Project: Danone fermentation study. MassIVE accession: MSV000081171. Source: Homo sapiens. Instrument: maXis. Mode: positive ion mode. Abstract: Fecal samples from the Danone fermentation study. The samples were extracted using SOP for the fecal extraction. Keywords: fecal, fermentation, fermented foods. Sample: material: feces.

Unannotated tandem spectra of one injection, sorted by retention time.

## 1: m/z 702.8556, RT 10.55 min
masses <- c(158.9644, 226.9514, 227.9548, 294.9363, 313.1990, 362.9274, 365.1324, 430.9128, 431.9297, 498.9016, 566.8865, 698.9587, 699.4549, 699.9735)
heights <- c(37, 100, 8, 6, 8, 38, 11, 55, 6, 16, 20, 17, 13, 10)

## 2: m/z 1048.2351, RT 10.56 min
masses <- c(158.9631, 162.9976, 226.9517, 294.9316, 298.9795, 430.9135, 498.9070, 1024.1982, 1024.7428, 1043.8220, 1045.2432, 1046.2543, 1046.7072, 1048.2295)
heights <- c(4, 5, 10, 5, 5, 9, 6, 9, 5, 4, 4, 8, 69, 100)

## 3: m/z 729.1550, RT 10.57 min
masses <- c(226.9505, 685.4368, 686.4401, 687.4478, 706.1494, 706.4858, 706.8215, 707.1632, 707.4976, 725.1521, 725.4949, 725.8326, 726.1558, 727.4793)
heights <- c(13, 100, 60, 18, 57, 50, 48, 27, 10, 16, 23, 27, 15, 31)

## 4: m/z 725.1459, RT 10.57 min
masses <- c(226.9513, 685.3588, 685.4377, 686.4391, 687.4454, 705.8084, 706.1494, 706.4172, 706.4808, 706.8175, 707.1512, 721.5355, 722.5110, 725.1518)
heights <- c(10, 7, 100, 50, 6, 8, 37, 8, 31, 13, 9, 9, 9, 32)

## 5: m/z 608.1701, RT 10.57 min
masses <- c(158.9665, 200.9516, 226.9531, 270.9775, 336.9071, 337.1218, 404.9014, 472.9174, 498.9010, 605.3808, 605.4296, 606.3636, 606.4146, 608.1663)
heights <- c(11, 34, 39, 14, 14, 13, 17, 11, 14, 25, 31, 12, 14, 100)

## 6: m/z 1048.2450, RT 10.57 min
masses <- c(226.9524, 362.9240, 386.9926, 430.9117, 498.9019, 566.8829, 1023.7366, 1024.7020, 1045.2745, 1045.6907, 1045.7595, 1046.2377, 1046.6323, 1046.7081)
heights <- c(47, 13, 9, 16, 9, 18, 11, 9, 10, 10, 15, 9, 18, 100)

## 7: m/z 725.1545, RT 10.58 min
masses <- c(206.1800, 226.9492, 420.8859, 685.3564, 685.4364, 686.4446, 687.4430, 701.1445, 705.4700, 706.1516, 706.4880, 706.7145, 706.8147, 725.1486)
heights <- c(5, 4, 5, 7, 100, 56, 12, 6, 7, 24, 32, 5, 34, 45)

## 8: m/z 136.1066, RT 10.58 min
masses <- c(79.0538, 80.0601, 108.0784, 118.0674, 120.0776, 121.0888)
heights <- c(12, 8, 5, 8, 21, 100)

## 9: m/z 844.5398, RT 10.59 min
masses <- c(226.9507, 298.9707, 362.9216, 802.8821, 807.5452, 821.5484, 821.8893, 822.5747, 840.6771, 840.8922, 841.0552, 841.5793, 841.9029, 842.6602)
heights <- c(100, 19, 31, 31, 18, 53, 55, 29, 21, 23, 18, 22, 19, 23)

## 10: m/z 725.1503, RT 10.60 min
masses <- c(216.9167, 226.9476, 420.8881, 685.4431, 686.4423, 687.4432, 706.1486, 706.4888, 706.8225, 707.1572, 717.0624, 722.4825, 722.5224, 725.1495)
heights <- c(9, 17, 9, 100, 49, 11, 32, 35, 19, 12, 8, 9, 10, 75)

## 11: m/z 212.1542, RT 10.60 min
masses <- c(84.0810, 100.0734, 123.1203, 129.0455, 130.0854, 131.0914)
heights <- c(4, 3, 3, 5, 100, 5)

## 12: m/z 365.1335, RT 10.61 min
masses <- c(90.9765, 158.9633, 159.9634, 162.9997, 189.1537, 226.9502, 227.9593, 228.9654, 250.9575, 252.8773, 299.1553, 322.9654, 363.2463, 365.1356)
heights <- c(20, 17, 2, 1, 1, 14, 1, 1, 1, 1, 1, 1, 3, 100)

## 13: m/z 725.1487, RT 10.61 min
masses <- c(87.0466, 158.9649, 226.9517, 685.3484, 685.4389, 686.4410, 687.4546, 706.1589, 706.4852, 706.8183, 707.1531, 721.5109, 723.5002, 725.1499)
heights <- c(11, 8, 14, 9, 100, 46, 8, 29, 47, 10, 9, 6, 10, 88)

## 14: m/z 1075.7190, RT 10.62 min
masses <- c(158.9656, 226.9505, 256.9536, 362.9244, 430.9110, 437.1977, 498.9005, 634.8875, 702.8749, 770.8535, 838.8474, 1046.7081, 1047.1958, 1075.7334)
heights <- c(24, 95, 11, 25, 30, 13, 14, 14, 11, 26, 10, 17, 16, 100)

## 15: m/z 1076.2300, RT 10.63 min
masses <- c(158.9652, 190.9589, 200.1279, 226.9540, 362.9265, 430.9195, 498.9006, 566.8882, 770.8556, 838.8323, 906.8417, 1048.2323, 1053.2400, 1076.2296)
heights <- c(25, 10, 11, 100, 26, 41, 17, 11, 31, 14, 15, 10, 10, 94)

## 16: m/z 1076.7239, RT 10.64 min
masses <- c(87.0445, 158.9652, 226.9516, 335.0663, 362.9270, 430.9136, 634.8761, 702.8560, 1047.7091, 1048.2506, 1069.4203, 1073.7472, 1074.2582, 1076.7310)
heights <- c(15, 14, 66, 8, 34, 29, 8, 18, 13, 11, 9, 17, 8, 100)

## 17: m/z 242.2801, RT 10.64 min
masses <- c(85.1030, 99.1185, 106.9465, 107.9695, 127.1501, 164.1508, 179.7943, 181.1491, 183.2108, 201.9548)
heights <- c(80, 100, 45, 55, 60, 45, 48, 63, 60, 85)

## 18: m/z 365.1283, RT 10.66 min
masses <- c(90.9493, 90.9777, 142.1625, 146.1108, 158.9642, 184.8890, 226.9509, 243.0996, 362.2407, 363.0075, 363.1300, 363.2084, 363.2411, 363.3562)
heights <- c(6, 100, 3, 6, 69, 8, 97, 6, 7, 4, 4, 5, 10, 5)

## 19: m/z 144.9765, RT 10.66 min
masses <- c(103.9556, 121.9659, 122.9724, 123.9643, 131.9615)
heights <- c(1, 100, 2, 4, 10)

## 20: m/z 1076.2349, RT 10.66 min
masses <- c(139.9867, 216.9227, 226.9517, 294.9366, 362.9270, 430.9090, 431.9261, 702.8663, 770.8553, 1047.2046, 1047.7297, 1053.2080, 1074.4175, 1076.2339)
heights <- c(6, 7, 57, 17, 23, 13, 7, 9, 17, 7, 7, 7, 7, 100)

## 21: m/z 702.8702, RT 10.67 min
masses <- c(90.9770, 158.9638, 226.9520, 362.9289, 365.1316, 430.9131, 498.9037, 545.8493, 566.8939, 634.8728, 698.9498, 699.4648, 699.9611, 700.4918)
heights <- c(6, 17, 100, 32, 13, 82, 17, 6, 14, 8, 6, 16, 7, 5)

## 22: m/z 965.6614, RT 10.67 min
masses <- c(216.9189, 226.9500, 337.0985, 362.9293, 430.9131, 921.6261, 938.9639, 954.0316, 961.0936, 961.6589, 962.1458, 962.6820, 963.6848, 965.6592)
heights <- c(13, 61, 14, 15, 16, 13, 16, 12, 12, 21, 13, 12, 12, 100)

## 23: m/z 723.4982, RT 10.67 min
masses <- c(226.9522, 447.8953, 533.3228, 583.3912, 685.4373, 686.4371, 687.4574, 706.1494, 709.4797, 720.5040, 721.4678, 721.5112, 723.4958)
heights <- c(26, 9, 10, 8, 100, 41, 8, 10, 13, 9, 9, 21, 16)

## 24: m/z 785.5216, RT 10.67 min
masses <- c(90.9771, 226.9520, 243.9438, 515.8878, 583.8837, 725.4937, 762.5117, 782.0546, 782.5458, 782.8612, 783.1932, 783.5419, 783.8712, 785.5143)
heights <- c(19, 76, 35, 21, 25, 28, 19, 23, 22, 47, 27, 35, 35, 100)

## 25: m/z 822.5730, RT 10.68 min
masses <- c(226.9504, 430.9158, 802.8969, 803.1245, 803.2224, 803.5638, 803.6591, 803.8922, 818.8977, 820.2274, 820.5648, 820.9526, 821.0646, 822.5676)
heights <- c(12, 7, 39, 6, 52, 34, 6, 17, 6, 11, 14, 6, 8, 100)

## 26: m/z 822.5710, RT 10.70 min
masses <- c(226.9528, 362.9272, 430.9105, 802.5378, 802.8863, 803.2242, 803.5594, 803.8889, 804.2423, 819.9020, 820.2400, 820.5582, 821.0698, 822.5699)
heights <- c(15, 5, 6, 7, 34, 42, 42, 20, 7, 7, 7, 15, 6, 100)

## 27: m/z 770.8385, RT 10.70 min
masses <- c(90.9763, 158.9641, 226.9510, 227.9546, 362.9294, 430.9117, 498.9049, 499.9090, 566.8915, 706.6334, 767.2742, 767.7740, 768.2829, 768.5144)
heights <- c(7, 26, 100, 7, 23, 27, 28, 8, 17, 17, 6, 7, 6, 6)

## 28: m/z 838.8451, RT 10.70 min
masses <- c(158.9640, 226.9518, 362.9265, 430.9127, 498.8987, 566.8973, 634.8779, 702.8630, 706.6385, 707.6266, 770.8484, 812.5525, 821.5652, 836.5295)
heights <- c(17, 100, 27, 26, 6, 20, 8, 19, 8, 5, 6, 5, 8, 5)

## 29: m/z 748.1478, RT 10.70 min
masses <- c(158.9633, 226.9522, 362.9235, 709.3787, 724.8256, 725.1534, 725.4885, 725.8183, 726.1660, 726.4875, 744.1601, 744.4970, 744.8279, 745.1631)
heights <- c(18, 39, 24, 18, 72, 81, 100, 46, 21, 25, 23, 26, 27, 17)

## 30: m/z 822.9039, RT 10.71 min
masses <- c(226.9512, 430.9268, 685.4333, 786.5456, 802.8896, 803.2271, 803.5552, 803.8950, 804.5480, 819.5626, 820.2350, 820.5563, 820.8931, 822.9023)
heights <- c(72, 10, 10, 10, 75, 99, 57, 51, 11, 14, 11, 21, 13, 100)

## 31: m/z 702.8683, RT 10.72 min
masses <- c(87.9765, 158.9625, 226.9513, 293.1997, 362.9255, 365.1371, 430.9135, 498.8976, 566.8828, 698.9476, 699.4691, 699.9729, 700.4858, 701.1554)
heights <- c(5, 26, 100, 5, 26, 11, 84, 16, 7, 12, 24, 9, 14, 7)

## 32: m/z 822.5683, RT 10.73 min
masses <- c(158.9637, 226.9523, 802.8237, 802.8898, 803.2299, 803.5550, 803.8922, 804.2114, 804.2696, 818.9167, 820.2053, 820.5560, 821.0677, 822.5650)
heights <- c(6, 17, 4, 30, 24, 21, 16, 6, 5, 4, 5, 10, 10, 100)

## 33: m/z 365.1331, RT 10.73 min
masses <- c(90.9760, 105.0318, 117.0301, 158.9633, 162.9997, 226.9148, 226.9513, 227.9499, 230.9912, 243.1006, 293.1671, 363.1021, 363.2398, 365.1347)
heights <- c(17, 1, 1, 15, 1, 1, 18, 3, 1, 1, 1, 1, 1, 100)

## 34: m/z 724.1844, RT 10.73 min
masses <- c(90.9776, 158.9622, 196.8311, 226.9527, 257.1614, 685.4323, 686.4429, 687.4407, 706.1426, 706.4644, 706.8199, 721.4981, 721.9839, 722.5168)
heights <- c(8, 13, 8, 30, 8, 100, 36, 14, 9, 13, 7, 8, 8, 10)

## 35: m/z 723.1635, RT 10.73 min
masses <- c(87.0445, 158.9625, 226.9480, 294.9377, 311.9320, 362.9217, 430.9056, 447.9022, 685.4368, 686.4384, 706.4769, 709.4807, 721.4633, 721.5203)
heights <- c(14, 6, 30, 7, 6, 8, 7, 12, 100, 31, 8, 8, 11, 15)

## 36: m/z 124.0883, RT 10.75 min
masses <- c(82.9368, 83.0597, 121.9644, 124.0873)
heights <- c(4, 3, 3, 100)

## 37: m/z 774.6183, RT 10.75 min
masses <- c(158.9638, 226.9516, 294.9422, 362.9248, 430.9124, 498.8946, 566.8835, 706.5670, 706.6287, 707.6362, 708.6390, 725.1472, 725.4883, 725.8232)
heights <- c(27, 100, 6, 15, 30, 12, 15, 6, 30, 20, 7, 6, 6, 6)

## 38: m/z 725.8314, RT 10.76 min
masses <- c(226.9518, 295.8614, 685.4341, 686.4314, 687.4496, 706.1467, 706.8223, 720.2975, 723.4915, 723.8414, 723.9997, 724.1749, 724.2561, 725.8282)
heights <- c(3, 2, 32, 10, 3, 4, 3, 3, 6, 7, 10, 3, 11, 100)

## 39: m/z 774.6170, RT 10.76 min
masses <- c(158.9632, 226.9507, 227.9582, 362.9272, 430.9125, 498.9037, 566.8797, 634.8710, 706.6249, 707.6340, 708.6329, 771.4870, 772.5219, 772.8509)
heights <- c(27, 100, 6, 28, 20, 11, 7, 9, 37, 11, 7, 6, 6, 6)

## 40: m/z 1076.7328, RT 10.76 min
masses <- c(182.8948, 226.9492, 362.9298, 430.9136, 566.8959, 702.8647, 838.8289, 906.8290, 1047.2141, 1047.7366, 1053.2327, 1073.2263, 1075.0062, 1076.7268)
heights <- c(6, 65, 16, 28, 11, 8, 11, 8, 12, 8, 10, 10, 6, 100)

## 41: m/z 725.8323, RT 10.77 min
masses <- c(226.9504, 420.8877, 685.3614, 685.4365, 686.4384, 706.8082, 723.1670, 723.4903, 723.7621, 723.8354, 723.9976, 724.1759, 724.2498, 725.8291)
heights <- c(4, 3, 3, 36, 11, 3, 4, 7, 3, 3, 9, 7, 12, 100)

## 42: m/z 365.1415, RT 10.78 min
masses <- c(90.9768, 145.0231, 158.9628, 161.0144, 226.8972, 226.9500, 227.0224, 243.1113, 251.0201, 296.7115, 298.9740, 305.2020, 322.9662, 363.2397)
heights <- c(80, 5, 100, 4, 4, 78, 4, 7, 4, 5, 7, 4, 4, 12)

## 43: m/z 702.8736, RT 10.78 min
masses <- c(90.9774, 158.9620, 226.9506, 227.9538, 294.9380, 362.9251, 365.1319, 430.9101, 498.9009, 566.8870, 567.8986, 699.4632, 699.9554, 700.0066)
heights <- c(11, 32, 100, 9, 12, 17, 14, 52, 17, 11, 6, 15, 15, 7)

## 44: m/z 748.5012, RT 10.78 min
masses <- c(90.9740, 226.9522, 610.9174, 709.3785, 724.8160, 725.1503, 725.4991, 725.8278, 726.1553, 726.5081, 726.8297, 744.8107, 745.1760, 745.5025)
heights <- c(16, 56, 16, 21, 58, 79, 77, 100, 43, 22, 16, 18, 70, 18)

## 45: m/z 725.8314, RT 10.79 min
masses <- c(87.0441, 90.9766, 117.0930, 226.9496, 655.5704, 685.4351, 686.4332, 706.4909, 709.4609, 723.6557, 723.9874, 724.1609, 724.2509, 725.8295)
heights <- c(4, 3, 3, 8, 3, 36, 21, 5, 3, 3, 7, 6, 5, 100)

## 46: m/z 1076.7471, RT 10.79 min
masses <- c(87.0431, 158.9693, 226.9498, 362.9298, 430.8567, 430.9106, 498.9003, 598.9120, 702.8640, 770.8448, 1073.2579, 1073.7208, 1074.2510, 1076.7352)
heights <- c(6, 7, 54, 17, 10, 19, 10, 7, 7, 12, 7, 11, 11, 100)

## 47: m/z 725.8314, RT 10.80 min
masses <- c(87.0453, 175.1345, 226.9481, 390.2624, 685.4338, 686.4368, 687.4445, 703.4759, 722.4892, 723.1467, 723.9944, 724.1636, 724.2474, 725.8311)
heights <- c(2, 2, 2, 2, 17, 8, 3, 2, 3, 2, 8, 3, 10, 100)

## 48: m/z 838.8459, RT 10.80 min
masses <- c(158.9617, 226.9508, 294.9402, 362.9239, 430.9128, 434.9473, 498.8971, 566.8821, 634.8729, 702.8595, 706.6312, 821.0607, 835.2433, 837.2333)
heights <- c(20, 100, 14, 28, 23, 6, 10, 28, 16, 13, 10, 6, 6, 11)

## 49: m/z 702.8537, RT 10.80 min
masses <- c(158.9638, 226.9508, 227.9525, 362.9257, 365.1331, 430.9109, 431.9291, 498.9014, 566.8911, 669.9612, 698.9600, 699.4665, 699.9072, 699.9536)
heights <- c(26, 100, 7, 29, 11, 53, 4, 8, 10, 4, 9, 17, 4, 4)

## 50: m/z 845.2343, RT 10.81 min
masses <- c(226.9527, 337.1156, 706.6389, 802.8776, 803.2244, 821.5387, 821.8944, 822.2375, 822.5682, 822.8979, 823.2490, 823.5723, 843.4564, 843.5517)
heights <- c(63, 15, 33, 22, 18, 18, 30, 61, 68, 55, 29, 19, 15, 100)

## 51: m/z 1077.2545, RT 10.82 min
masses <- c(158.9611, 216.9340, 226.9490, 228.9532, 256.9606, 265.9602, 294.9384, 362.9245, 430.9145, 736.8433, 760.8406, 770.8491, 906.8303, 1075.7207)
heights <- c(16, 15, 100, 14, 12, 12, 15, 29, 37, 11, 10, 22, 14, 87)

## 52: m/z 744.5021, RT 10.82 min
masses <- c(150.1307, 200.9525, 226.9472, 336.9254, 725.1555, 725.4960, 725.8267, 726.1653, 726.4913, 726.8306, 740.8097, 742.0209, 742.5015, 744.4963)
heights <- c(22, 29, 55, 15, 15, 100, 48, 53, 24, 17, 14, 18, 14, 89)

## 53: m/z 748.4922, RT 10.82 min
masses <- c(158.9633, 226.9516, 709.3946, 724.8093, 725.1437, 725.4898, 725.8341, 726.1581, 726.5060, 726.8337, 744.4951, 744.8290, 745.1682, 745.8300)
heights <- c(24, 27, 19, 20, 39, 91, 100, 57, 48, 22, 22, 35, 40, 19)

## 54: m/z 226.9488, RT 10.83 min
masses <- c(90.9764, 91.9789, 111.1168, 130.0833, 158.9633, 159.9711, 226.9518)
heights <- c(100, 1, 2, 1, 43, 2, 3)

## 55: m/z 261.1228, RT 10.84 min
masses <- c(90.9727, 138.0907, 144.9818, 181.0010, 198.0168, 215.8977, 220.1323)
heights <- c(100, 57, 68, 51, 76, 86, 57)

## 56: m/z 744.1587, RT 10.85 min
masses <- c(150.1289, 226.9514, 430.9093, 469.9280, 712.9897, 725.4926, 725.8346, 726.1651, 740.8365, 741.1680, 741.9968, 742.4893, 742.5226, 744.1614)
heights <- c(24, 53, 16, 18, 13, 67, 67, 58, 13, 16, 15, 17, 18, 100)

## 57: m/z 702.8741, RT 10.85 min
masses <- c(90.9749, 158.9639, 226.9512, 362.9234, 365.1324, 430.8300, 430.9105, 431.9165, 498.8977, 566.8801, 566.9172, 698.9479, 699.4661, 699.9656)
heights <- c(7, 31, 100, 21, 8, 5, 43, 5, 11, 8, 5, 6, 7, 5)

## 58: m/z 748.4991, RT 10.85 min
masses <- c(226.9529, 270.9719, 709.3757, 724.7997, 725.4940, 725.8395, 726.1706, 726.5006, 727.1742, 729.1483, 744.4978, 744.8287, 745.1657, 745.5070)
heights <- c(32, 13, 18, 14, 100, 82, 78, 27, 17, 15, 27, 55, 55, 28)

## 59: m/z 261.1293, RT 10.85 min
masses <- c(90.9660, 123.9880, 145.0623, 161.0878, 164.0705, 164.1062, 192.1006, 202.0209, 261.1319)
heights <- c(3, 4, 4, 3, 3, 3, 2, 3, 100)

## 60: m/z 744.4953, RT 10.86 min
masses <- c(150.1244, 200.9537, 226.9526, 336.9261, 362.9213, 430.9104, 725.3047, 725.4995, 725.8305, 726.1621, 726.4993, 729.1816, 742.5116, 744.4966)
heights <- c(13, 8, 22, 8, 10, 10, 8, 48, 45, 20, 19, 9, 10, 100)

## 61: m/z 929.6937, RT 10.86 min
masses <- c(90.9758, 216.9240, 226.9506, 300.0951, 315.9663, 362.8952, 362.9200, 430.9205, 589.5635, 615.5800, 616.5778, 617.5969, 919.3612, 927.6414)
heights <- c(10, 5, 27, 4, 5, 6, 8, 5, 6, 100, 22, 6, 5, 6)

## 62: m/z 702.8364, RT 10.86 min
masses <- c(90.9757, 158.9644, 162.9970, 226.9507, 362.9292, 365.1374, 430.8474, 430.9105, 431.9161, 498.9010, 566.8920, 698.9479, 699.4547, 699.9816)
heights <- c(7, 24, 5, 100, 21, 4, 6, 47, 8, 15, 9, 7, 8, 8)

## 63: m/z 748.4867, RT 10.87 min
masses <- c(226.9503, 725.1381, 725.4255, 725.4937, 725.8373, 726.1669, 726.5027, 726.8211, 744.4966, 744.8353, 745.1697, 745.4995, 745.6140, 745.8345)
heights <- c(68, 21, 20, 77, 76, 54, 38, 25, 73, 100, 98, 37, 15, 17)

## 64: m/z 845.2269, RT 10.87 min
masses <- c(226.9512, 821.8983, 822.2339, 822.5645, 822.9061, 823.2215, 823.5837, 832.1771, 840.9033, 841.2338, 841.5563, 841.9012, 842.2517, 843.5590)
heights <- c(45, 18, 93, 77, 56, 34, 33, 15, 22, 32, 32, 27, 14, 100)

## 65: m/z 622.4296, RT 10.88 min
masses <- c(226.9504, 284.9556, 314.1632, 340.3567, 352.8880, 362.9252, 420.8825, 438.4599, 485.2400, 488.7949, 619.3680, 619.4409, 620.3835, 620.4509)
heights <- c(14, 10, 9, 18, 11, 13, 21, 9, 11, 11, 100, 22, 29, 10)

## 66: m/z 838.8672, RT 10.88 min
masses <- c(158.9640, 226.9506, 294.9395, 327.3463, 362.9265, 430.9168, 498.8983, 566.8835, 634.8661, 702.8606, 822.5770, 836.0724, 836.5462, 837.2516)
heights <- c(43, 100, 13, 9, 41, 37, 19, 22, 15, 17, 12, 8, 10, 7)

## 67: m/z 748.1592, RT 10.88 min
masses <- c(226.9523, 336.9265, 430.9211, 725.4969, 725.8319, 726.1622, 726.1893, 726.4912, 744.1569, 744.4974, 744.8318, 745.1705, 745.4957, 746.1816)
heights <- c(51, 14, 14, 72, 65, 19, 21, 12, 30, 100, 90, 38, 28, 13)

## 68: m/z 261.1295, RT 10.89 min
masses <- c(131.0469, 149.0568, 157.1016, 161.0946, 189.0918, 259.1157, 261.1308)
heights <- c(1, 3, 1, 2, 2, 1, 100)

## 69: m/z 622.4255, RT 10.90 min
masses <- c(158.9595, 217.0831, 226.9536, 340.3479, 362.9178, 420.8855, 573.3605, 608.6783, 610.4191, 619.3665, 619.4407, 620.3696, 620.4445, 622.4333)
heights <- c(31, 15, 60, 12, 12, 19, 19, 11, 12, 100, 28, 60, 12, 83)

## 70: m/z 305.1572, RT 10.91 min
masses <- c(90.9783, 212.2353, 213.2081, 259.0534, 263.1197, 268.2966, 289.2404, 303.1193, 303.1503, 305.1584)
heights <- c(4, 7, 3, 3, 2, 4, 2, 5, 4, 100)

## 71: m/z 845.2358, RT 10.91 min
masses <- c(90.9788, 200.9529, 226.9539, 362.9216, 430.9186, 762.5200, 822.2341, 822.4929, 822.5640, 822.9040, 823.2372, 841.2370, 841.5798, 843.5631)
heights <- c(15, 15, 48, 12, 12, 11, 76, 13, 100, 52, 37, 12, 25, 84)

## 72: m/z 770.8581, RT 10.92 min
masses <- c(90.9754, 158.9646, 226.9522, 294.9373, 362.9231, 430.9175, 498.9048, 566.8883, 634.8780, 706.6423, 725.5007, 744.5046, 744.8323, 767.7857)
heights <- c(11, 21, 100, 6, 22, 32, 26, 14, 5, 5, 6, 11, 38, 6)

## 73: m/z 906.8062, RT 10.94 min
masses <- c(90.9793, 158.9624, 226.9515, 337.1012, 362.9241, 430.9090, 498.9042, 566.8952, 634.8746, 702.8597, 770.8578, 880.0924, 902.6182, 903.1164)
heights <- c(8, 18, 100, 7, 54, 20, 8, 8, 15, 18, 11, 6, 12, 8)

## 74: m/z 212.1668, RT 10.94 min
masses <- c(90.0536, 97.1026, 127.0975, 130.0866, 131.0868, 133.0409, 144.0009, 170.1565, 197.1191, 199.0774, 212.1647)
heights <- c(3, 3, 2, 100, 4, 3, 4, 2, 2, 2, 62)

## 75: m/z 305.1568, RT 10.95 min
masses <- c(80.0508, 81.0500, 91.0519, 161.0709, 212.2382, 237.1492, 295.1591, 302.0181, 303.1476, 303.1938, 305.1562)
heights <- c(2, 2, 3, 1, 1, 1, 2, 2, 2, 2, 100)

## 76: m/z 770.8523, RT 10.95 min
masses <- c(158.9637, 226.9508, 227.9580, 362.9262, 430.9127, 498.8975, 566.8892, 634.8732, 744.1611, 744.4948, 744.8391, 745.1746, 745.4948, 768.0427)
heights <- c(16, 100, 6, 24, 29, 26, 18, 20, 7, 17, 16, 10, 6, 6)

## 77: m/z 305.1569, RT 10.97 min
masses <- c(80.9473, 91.0491, 127.0184, 212.2420, 239.1236, 264.0632, 303.0930, 303.1456, 303.1988, 305.1567)
heights <- c(2, 2, 2, 5, 1, 1, 1, 3, 1, 100)

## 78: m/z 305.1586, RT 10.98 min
masses <- c(91.0551, 165.1649, 212.2089, 212.2366, 237.0213, 262.0699, 303.1329, 305.1556)
heights <- c(5, 1, 1, 3, 2, 1, 2, 100)

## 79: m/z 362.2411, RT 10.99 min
masses <- c(90.9765, 91.0550, 158.9627, 163.0745, 185.0431, 226.9514, 227.9521, 276.1319, 304.6984, 327.2019, 328.0767, 353.0679, 360.3581, 362.2411)
heights <- c(83, 3, 65, 5, 3, 80, 4, 4, 3, 3, 3, 5, 4, 100)

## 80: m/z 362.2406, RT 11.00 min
masses <- c(90.9759, 145.0275, 158.9635, 160.9659, 175.2265, 185.0027, 192.8838, 226.8746, 226.9512, 227.9549, 269.3029, 294.1054, 360.3633, 362.2414)
heights <- c(28, 2, 18, 1, 2, 1, 2, 1, 44, 2, 2, 1, 3, 100)

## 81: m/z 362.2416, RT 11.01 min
masses <- c(90.9766, 91.0535, 158.9627, 163.0684, 194.1293, 216.9208, 224.0150, 225.8677, 226.9506, 227.9577, 268.3040, 331.8657, 360.3637, 362.2409)
heights <- c(16, 1, 10, 1, 1, 1, 1, 1, 24, 1, 1, 1, 2, 100)

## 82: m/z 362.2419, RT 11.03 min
masses <- c(90.8837, 90.9538, 90.9769, 91.9798, 98.9852, 108.9948, 158.9638, 160.9715, 224.0190, 226.9517, 260.1127, 268.3036, 301.1446, 362.2418)
heights <- c(2, 3, 55, 3, 2, 3, 46, 2, 2, 100, 2, 3, 2, 83)

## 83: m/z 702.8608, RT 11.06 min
masses <- c(158.9618, 186.9137, 226.9521, 350.8337, 362.9225, 365.1301, 430.9143, 431.9294, 432.8424, 442.8647, 498.9022, 566.8906, 567.8922, 634.8866)
heights <- c(19, 5, 100, 5, 13, 6, 72, 9, 7, 7, 16, 14, 5, 6)

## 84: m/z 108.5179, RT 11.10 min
masses <- c(86.0054, 87.0033, 87.0625, 90.9028, 93.0612, 94.9345, 95.0136, 96.0091, 99.9523, 105.0102, 107.0178)
heights <- c(18, 71, 5, 4, 9, 5, 13, 100, 5, 8, 7)

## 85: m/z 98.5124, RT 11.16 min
masses <- c(77.9970, 78.9989, 87.0039, 88.0034, 88.9519, 90.9460, 95.0103, 95.9788, 96.0096, 97.0106)
heights <- c(3, 2, 100, 3, 3, 9, 4, 3, 72, 10)

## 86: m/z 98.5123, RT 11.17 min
masses <- c(74.9550, 76.9953, 77.9898, 78.9985, 82.9979, 86.0059, 87.0043, 88.0064, 88.9521, 90.9488, 95.0105, 96.0102, 97.0117)
heights <- c(5, 6, 4, 4, 5, 16, 96, 15, 3, 21, 9, 100, 9)

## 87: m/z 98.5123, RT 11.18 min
masses <- c(77.9980, 79.0011, 81.9367, 86.0080, 87.0044, 87.0283, 88.0040, 89.9448, 89.9595, 90.9479, 91.9545, 95.0123, 96.0097, 97.0088)
heights <- c(5, 1, 2, 9, 76, 2, 1, 2, 1, 4, 3, 4, 100, 7)

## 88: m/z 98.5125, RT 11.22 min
masses <- c(74.9544, 85.9368, 86.0063, 86.0616, 87.0045, 90.9479, 90.9886, 96.0098, 96.0341, 97.0119)
heights <- c(6, 6, 11, 3, 85, 6, 7, 100, 3, 37)

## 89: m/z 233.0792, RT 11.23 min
masses <- c(105.0357, 131.9662, 148.9785, 152.9073, 188.9232, 191.0537, 193.9268, 211.9441, 213.9854, 216.0310, 219.8763, 226.9177, 226.9659, 233.0784)
heights <- c(9, 5, 9, 6, 23, 6, 7, 23, 5, 6, 5, 6, 5, 100)

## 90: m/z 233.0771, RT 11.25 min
masses <- c(105.0367, 155.9756, 169.9489, 170.9118, 172.9494, 188.9202, 193.9221, 206.9363, 209.9434, 210.9363, 211.9404, 218.0703, 229.9468, 233.0763)
heights <- c(6, 6, 5, 8, 7, 8, 11, 5, 15, 7, 25, 6, 15, 100)

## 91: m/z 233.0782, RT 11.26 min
masses <- c(105.0324, 170.9123, 184.9844, 188.9200, 193.9250, 197.0088, 204.9433, 208.8863, 210.9427, 211.9447, 218.9259, 218.9447, 221.9692, 233.0760)
heights <- c(7, 13, 8, 9, 11, 8, 7, 8, 8, 24, 11, 8, 8, 100)
